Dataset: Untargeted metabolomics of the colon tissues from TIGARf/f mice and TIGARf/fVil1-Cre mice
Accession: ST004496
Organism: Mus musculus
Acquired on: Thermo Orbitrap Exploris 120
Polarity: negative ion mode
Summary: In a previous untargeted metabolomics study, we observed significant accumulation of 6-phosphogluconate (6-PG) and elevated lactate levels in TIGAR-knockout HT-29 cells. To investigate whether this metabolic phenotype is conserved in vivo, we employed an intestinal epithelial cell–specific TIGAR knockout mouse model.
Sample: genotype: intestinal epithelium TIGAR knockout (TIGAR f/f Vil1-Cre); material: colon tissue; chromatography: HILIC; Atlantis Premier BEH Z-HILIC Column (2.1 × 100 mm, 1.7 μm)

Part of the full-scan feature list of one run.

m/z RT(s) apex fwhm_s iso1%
582.3413 27 4.2e5 3 -
253.1420 27 3.7e5 1 -
183.0047 27 2.2e6 1 -
187.0877 27 2.1e6 2 -
323.1865 27 1.5e6 4 -
537.3198 27 4.4e5 4 -
248.1326 28 2.4e6 2 15
214.0986 28 2.3e6 1 11
630.3411 28 1.2e6 4 33
345.2102 28 5.4e5 4 -
423.2385 28 5.0e5 2 -
291.0003 28 4.9e5 1 -
469.2957 28 1.1e6 4 -
333.0076 28 5.4e5 1 -
328.2130 28 3.2e6 3 20
214.1448 28 3.1e6 3 14
183.1390 28 2.2e6 3 15
93.0094 28 2.1e6 1 -
131.0714 28 1.7e6 3 -
235.1373 28 1.2e6 2 -
596.3570 28 1.2e6 3 30
337.0389 28 1.2e6 2 -
275.1437 28 8.9e5 2 -
261.1132 28 8.6e5 2 -
209.0675 28 7.1e5 1 -
245.0125 28 6.0e5 1 -
606.3413 28 4.4e5 3 -
486.3304 28 3.9e5 4 -
329.1065 28 2.7e6 2 15
221.1547 28 2.6e6 2 16
315.2541 28 2.5e6 4 20
305.1759 28 2.1e6 2 17
141.0169 28 1.7e6 5 -
215.0020 28 1.5e6 1 -
227.1653 28 1.3e6 3 12
272.0963 28 8.7e5 2 -
230.9969 28 6.3e5 1 -
271.1089 28 4.2e5 1 -
259.0281 28 3.8e5 1 -
243.1966 29 3.0e6 3 17
